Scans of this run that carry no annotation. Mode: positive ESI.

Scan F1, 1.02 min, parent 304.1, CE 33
{"ions": [[286.8, 1.00], [285.8, 0.13], [199.1, 0.18]]}

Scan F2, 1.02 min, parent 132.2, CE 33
{"ions": [[131.9, 1.00], [115.0, 0.01], [114.0, 0.06], [112.9, 0.02], [86.9, 0.05], [85.9, 0.01], [84.9, 0.01], [68.9, 0.04]]}

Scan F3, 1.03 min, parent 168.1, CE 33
{"ions": [[150.0, 1.00]]}

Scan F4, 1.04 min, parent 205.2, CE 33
{"ions": [[188.0, 0.06], [187.1, 1.00], [186.1, 0.35], [170.0, 0.30], [168.8, 0.06], [149.1, 0.09]]}

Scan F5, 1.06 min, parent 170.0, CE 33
{"ions": [[153.0, 0.32], [123.9, 1.00]]}

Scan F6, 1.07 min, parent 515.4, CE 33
{"ions": [[498.4, 0.06], [497.4, 0.23], [484.4, 0.09], [473.4, 0.09], [472.4, 0.33], [470.5, 0.05], [469.4, 0.16], [459.3, 0.25], [458.3, 1.00], [446.3, 0.05], [433.4, 0.13], [432.3, 0.52], [342.3, 0.15], [341.4, 0.73], [297.4, 0.07], [295.3, 0.12], [284.3, 0.15], [258.1, 0.07]]}

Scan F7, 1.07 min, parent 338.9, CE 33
{"ions": [[170.0, 1.00], [153.1, 0.06], [124.0, 0.08]]}

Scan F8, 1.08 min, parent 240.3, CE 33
{"ions": [[223.2, 0.05], [212.2, 0.06], [211.1, 0.33], [198.2, 0.15], [197.2, 1.00], [133.0, 0.02]]}

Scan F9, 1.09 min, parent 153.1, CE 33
{"ions": [[153.0, 0.05], [135.8, 1.00], [132.9, 0.03], [126.0, 0.03], [125.0, 0.50], [124.2, 0.04], [107.0, 0.33]]}

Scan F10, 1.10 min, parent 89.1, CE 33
{"ions": [[88.9, 1.00], [60.8, 0.17]]}

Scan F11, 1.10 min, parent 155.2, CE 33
{"ions": [[137.9, 0.81], [136.9, 1.00], [136.0, 0.08], [109.1, 0.24], [108.1, 0.28], [107.0, 0.09]]}

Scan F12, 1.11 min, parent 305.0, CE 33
{"ions": [[153.0, 1.00], [136.1, 0.07]]}

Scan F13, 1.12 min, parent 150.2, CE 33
{"ions": [[150.0, 0.23], [133.0, 0.75], [131.9, 1.00], [130.1, 0.07], [122.1, 0.05], [121.0, 0.13], [105.9, 0.16], [103.9, 0.20]]}

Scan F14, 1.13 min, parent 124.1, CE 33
{"ions": [[123.8, 1.00], [107.0, 0.05], [106.1, 0.01], [94.9, 0.01]]}

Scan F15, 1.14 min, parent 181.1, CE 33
{"ions": [[164.1, 0.04], [163.1, 0.37], [162.1, 0.10], [161.0, 0.02], [149.0, 0.10], [135.0, 0.26], [134.0, 1.00], [133.1, 0.66], [131.9, 0.05]]}

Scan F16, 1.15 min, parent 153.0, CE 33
{"ions": [[136.0, 1.00], [106.9, 0.34]]}

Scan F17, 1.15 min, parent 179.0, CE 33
{"ions": [[162.1, 0.06], [150.0, 0.03], [149.1, 0.07], [148.1, 1.00], [136.0, 0.02], [129.9, 0.06], [121.9, 0.08]]}

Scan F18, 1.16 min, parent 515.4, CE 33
{"ions": [[498.3, 0.04], [497.3, 0.20], [484.3, 0.04], [473.4, 0.04], [472.3, 0.17], [470.5, 0.05], [469.4, 0.18], [459.4, 0.16], [458.4, 0.71], [433.3, 0.10], [432.3, 0.42], [342.3, 0.19], [341.2, 1.00], [310.2, 0.04], [298.3, 0.04], [297.2, 0.09], [284.2, 0.17], [258.2, 0.09]]}

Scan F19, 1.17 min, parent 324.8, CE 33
{"ions": [[311.2, 0.15], [310.1, 0.14], [308.3, 0.17], [307.3, 1.00], [306.4, 0.81], [305.7, 0.17], [289.1, 0.20], [280.3, 0.23], [279.2, 0.12], [278.2, 0.19], [277.4, 0.12], [271.4, 0.13], [263.2, 0.11], [252.1, 0.13], [235.3, 0.10], [163.1, 0.93], [112.9, 0.14], [112.0, 0.25]]}

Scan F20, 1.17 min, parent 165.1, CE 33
{"ions": [[134.0, 0.05], [133.0, 1.00], [132.1, 0.21], [131.1, 0.12], [121.0, 0.11], [119.9, 0.02], [108.0, 0.02], [106.8, 0.47], [105.9, 0.21], [84.9, 0.06], [83.9, 0.06]]}

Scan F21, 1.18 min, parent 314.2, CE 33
{"ions": [[297.2, 0.10], [296.1, 1.00], [282.0, 0.02], [281.1, 0.03], [279.0, 0.93], [278.3, 0.20], [277.1, 0.03], [270.0, 0.03], [261.1, 0.34], [260.5, 0.13], [257.3, 0.02], [243.1, 0.09], [205.3, 0.02], [163.1, 0.06], [117.0, 0.35]]}

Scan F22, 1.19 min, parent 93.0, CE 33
{"ions": [[92.9, 1.00], [81.1, 0.01], [79.0, 0.01], [74.9, 0.24], [74.1, 0.02], [69.8, 0.01], [62.1, 0.01], [57.0, 0.01]]}

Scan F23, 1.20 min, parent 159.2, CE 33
{"ions": [[159.1, 1.00], [144.0, 0.01], [142.0, 0.01], [140.9, 0.01], [131.9, 0.02], [118.1, 0.03]]}

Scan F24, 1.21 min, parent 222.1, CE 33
{"ions": [[204.9, 0.15], [204.1, 0.10], [203.3, 0.03], [187.0, 1.00], [186.3, 0.10], [168.9, 0.12], [113.0, 0.11]]}

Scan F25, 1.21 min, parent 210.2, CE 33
{"ions": [[192.9, 1.00], [177.9, 0.05], [175.0, 0.06]]}

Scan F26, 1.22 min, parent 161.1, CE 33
{"ions": [[161.1, 1.00], [159.4, 0.05], [145.1, 0.01], [143.9, 0.01], [134.0, 0.01], [133.2, 0.03], [132.1, 0.03], [130.0, 0.02], [120.1, 0.01], [119.0, 0.04], [115.0, 0.01], [112.9, 0.01]]}

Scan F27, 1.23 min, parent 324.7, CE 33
{"ions": [[316.2, 0.03], [315.1, 0.07], [309.9, 0.05], [307.2, 0.29], [306.4, 0.08], [305.7, 0.13], [296.1, 0.03], [294.7, 0.04], [293.0, 0.04], [292.0, 1.00], [289.2, 0.04], [278.0, 0.07], [247.1, 0.02], [243.5, 0.02], [192.2, 0.04], [163.1, 0.17], [155.9, 0.02], [129.1, 0.03]]}

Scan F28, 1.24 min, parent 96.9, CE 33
{"ions": [[96.9, 1.00], [95.9, 0.48]]}

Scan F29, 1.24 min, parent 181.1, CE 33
{"ions": [[164.1, 0.04], [163.0, 0.23], [162.0, 0.07], [149.0, 0.13], [136.1, 0.03], [135.0, 0.26], [133.9, 1.00], [132.9, 0.59], [132.0, 0.04]]}

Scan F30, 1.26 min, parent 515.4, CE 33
{"ions": [[497.4, 0.08], [484.3, 0.02], [472.4, 0.04], [470.5, 0.26], [469.5, 1.00], [459.4, 0.03], [458.3, 0.12], [433.4, 0.02], [432.4, 0.08], [341.2, 0.08]]}

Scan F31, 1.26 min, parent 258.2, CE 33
{"ions": [[249.3, 0.60], [240.1, 0.05], [235.2, 1.00], [171.1, 0.03], [139.1, 0.02], [129.1, 0.03], [110.8, 0.03]]}

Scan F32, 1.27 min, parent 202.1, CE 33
{"ions": [[146.0, 0.11], [102.0, 1.00], [62.0, 0.08]]}

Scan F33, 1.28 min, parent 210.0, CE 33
{"ions": [[192.9, 1.00], [175.0, 0.06]]}

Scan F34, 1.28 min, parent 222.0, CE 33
{"ions": [[205.0, 0.13], [204.2, 0.11], [203.4, 0.03], [186.8, 1.00], [169.0, 0.12], [112.9, 0.09]]}

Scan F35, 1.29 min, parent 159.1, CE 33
{"ions": [[159.0, 1.00], [143.9, 0.01], [142.0, 0.01], [140.9, 0.04], [139.8, 0.01], [132.1, 0.02], [118.0, 0.05], [112.0, 0.01], [102.1, 0.01], [72.0, 0.01]]}

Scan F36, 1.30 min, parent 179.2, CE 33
{"ions": [[162.1, 0.05], [161.0, 0.06], [147.9, 0.23], [133.0, 0.08], [132.0, 1.00], [130.0, 0.06], [120.1, 0.04]]}

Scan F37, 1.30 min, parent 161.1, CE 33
{"ions": [[161.0, 0.04], [145.0, 0.03], [144.0, 1.00], [131.9, 0.04], [107.0, 0.23], [106.1, 0.04]]}

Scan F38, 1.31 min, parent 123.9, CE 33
{"ions": [[124.0, 0.08], [106.8, 1.00]]}

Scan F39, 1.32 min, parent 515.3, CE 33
{"ions": [[498.4, 0.04], [497.5, 0.17], [484.5, 0.06], [473.3, 0.09], [472.3, 0.30], [469.3, 0.06], [459.3, 0.25], [458.4, 1.00], [446.3, 0.04], [433.4, 0.10], [432.4, 0.53], [342.4, 0.07], [341.4, 0.41], [298.3, 0.03], [297.4, 0.04], [295.3, 0.11], [284.3, 0.10], [258.1, 0.05]]}

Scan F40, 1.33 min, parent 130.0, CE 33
{"ions": [[130.0, 0.75], [110.9, 0.03], [102.0, 0.03], [83.9, 1.00]]}

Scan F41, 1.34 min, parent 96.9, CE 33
{"ions": [[96.8, 1.00], [69.0, 0.01]]}

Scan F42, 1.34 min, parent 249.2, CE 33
{"ions": [[233.2, 0.11], [232.1, 0.87], [179.1, 0.08], [178.0, 1.00], [161.0, 0.03]]}

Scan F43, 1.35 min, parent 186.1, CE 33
{"ions": [[169.0, 1.00], [168.1, 0.06], [140.0, 0.24]]}

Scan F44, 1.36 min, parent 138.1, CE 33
{"ions": [[121.0, 1.00]]}

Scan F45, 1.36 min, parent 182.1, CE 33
{"ions": [[165.0, 1.00], [135.9, 0.25], [134.0, 0.03]]}

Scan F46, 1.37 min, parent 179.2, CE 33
{"ions": [[162.0, 0.05], [160.9, 0.06], [147.9, 0.17], [134.0, 0.02], [133.0, 0.11], [132.0, 1.00], [130.0, 0.08], [120.0, 0.04]]}

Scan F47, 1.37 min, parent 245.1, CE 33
{"ions": [[112.9, 1.00]]}

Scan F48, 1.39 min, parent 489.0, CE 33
{"ions": [[472.4, 0.71], [357.3, 0.03], [245.0, 1.00], [227.2, 0.02]]}

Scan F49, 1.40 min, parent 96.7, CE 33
{"ions": [[97.0, 1.00], [95.9, 0.36]]}

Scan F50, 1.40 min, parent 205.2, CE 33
{"ions": [[188.0, 0.06], [187.1, 1.00], [186.0, 0.36], [174.0, 0.03], [170.0, 0.29], [169.1, 0.10], [149.0, 0.09]]}

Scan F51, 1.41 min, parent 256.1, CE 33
{"ions": [[238.9, 1.00]]}

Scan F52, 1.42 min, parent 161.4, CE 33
{"ions": [[161.1, 0.05], [153.1, 0.58], [146.1, 0.03], [145.1, 0.07], [143.9, 0.72], [143.0, 0.06], [132.9, 0.04], [132.0, 0.11], [130.0, 0.04], [129.0, 0.03], [121.1, 0.06], [120.0, 1.00], [118.0, 0.02], [107.0, 0.20], [106.1, 0.03], [86.8, 0.03]]}

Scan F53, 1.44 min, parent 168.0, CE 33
{"ions": [[168.2, 0.04], [152.1, 0.03], [151.0, 1.00], [150.1, 0.06], [149.0, 0.03], [134.9, 0.04], [125.9, 0.54], [122.0, 0.04], [120.9, 0.04]]}

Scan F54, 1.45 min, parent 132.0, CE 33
{"ions": [[132.0, 0.07], [85.9, 1.00]]}

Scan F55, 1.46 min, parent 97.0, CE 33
{"ions": [[96.9, 1.00], [69.0, 0.01]]}

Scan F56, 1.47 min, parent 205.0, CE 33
{"ions": [[188.0, 0.60], [187.1, 1.00], [186.2, 0.56], [174.2, 0.03], [170.1, 0.29], [169.0, 0.09], [148.9, 0.10], [132.1, 0.18]]}

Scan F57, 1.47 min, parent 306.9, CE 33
{"ions": [[176.1, 1.00], [132.0, 0.03], [130.1, 0.04]]}

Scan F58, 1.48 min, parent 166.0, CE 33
{"ions": [[150.9, 0.03], [148.8, 1.00], [148.2, 0.15], [147.1, 0.11], [138.1, 0.04], [137.2, 0.04], [135.0, 0.05], [134.0, 0.14], [132.8, 0.42], [129.0, 0.03], [123.0, 0.07], [121.0, 0.02], [119.9, 0.09], [119.1, 0.05], [115.0, 0.03], [108.0, 0.04], [106.9, 0.05], [100.9, 0.03]]}

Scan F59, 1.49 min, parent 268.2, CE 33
{"ions": [[250.9, 0.03], [136.9, 0.05], [135.9, 1.00], [88.9, 0.03]]}

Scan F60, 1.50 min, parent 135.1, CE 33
{"ions": [[135.0, 0.06], [89.1, 1.00]]}

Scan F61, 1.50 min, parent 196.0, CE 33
{"ions": [[181.7, 0.06], [178.9, 0.05], [178.0, 0.07], [177.0, 0.07], [163.8, 1.00], [163.0, 0.15], [135.0, 0.06]]}

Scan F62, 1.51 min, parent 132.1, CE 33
{"ions": [[132.0, 0.04], [85.9, 1.00]]}

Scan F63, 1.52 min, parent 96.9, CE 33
{"ions": [[97.0, 1.00], [95.9, 0.47]]}

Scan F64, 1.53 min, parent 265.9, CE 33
{"ions": [[252.1, 0.24], [251.1, 0.16], [248.1, 0.05], [247.2, 0.17], [236.9, 0.03], [234.0, 1.00], [222.0, 0.03], [220.1, 0.20], [219.0, 0.04], [216.2, 0.05], [208.2, 0.03], [190.0, 0.56], [188.1, 0.09], [176.0, 0.49], [161.0, 0.03], [144.2, 0.03], [135.2, 0.05], [132.0, 0.07]]}

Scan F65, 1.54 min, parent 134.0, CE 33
{"ions": [[134.0, 0.05], [100.9, 0.03], [88.0, 0.29], [86.9, 1.00], [86.0, 0.34]]}

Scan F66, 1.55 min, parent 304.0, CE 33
{"ions": [[294.3, 0.03], [287.0, 1.00], [286.4, 0.34], [285.3, 0.05], [215.0, 0.08], [214.2, 0.04], [198.9, 0.25], [132.1, 0.02], [111.0, 0.03]]}

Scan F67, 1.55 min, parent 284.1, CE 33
{"ions": [[152.0, 1.00]]}

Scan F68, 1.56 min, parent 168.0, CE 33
{"ions": [[151.0, 1.00]]}

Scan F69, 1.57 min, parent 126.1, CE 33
{"ions": [[126.0, 0.10], [108.8, 1.00]]}

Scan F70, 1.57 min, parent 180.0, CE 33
{"ions": [[163.0, 1.00], [162.2, 0.13], [161.1, 0.07], [147.9, 0.04], [146.9, 0.03], [135.1, 0.05], [134.1, 0.28], [133.0, 0.31], [132.0, 0.12]]}

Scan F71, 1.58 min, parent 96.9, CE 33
{"ions": [[96.8, 1.00], [69.0, 0.01], [54.9, 0.01]]}

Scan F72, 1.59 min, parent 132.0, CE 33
{"ions": [[132.0, 0.37], [115.0, 0.03], [114.0, 0.06], [113.0, 0.08], [104.0, 0.02], [85.9, 1.00]]}

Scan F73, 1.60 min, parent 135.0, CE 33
{"ions": [[135.0, 0.10], [88.9, 1.00]]}

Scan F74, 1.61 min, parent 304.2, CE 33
{"ions": [[287.0, 1.00], [286.4, 0.26], [285.3, 0.44], [199.1, 0.21], [111.0, 0.02]]}

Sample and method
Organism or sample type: Nicotiana tabacum
Run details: material: leaf; method: LC-MS positive ion mode, Thermo LTQ; strain: White Burley
Title: M-CMV infected Nicotiana tabacum
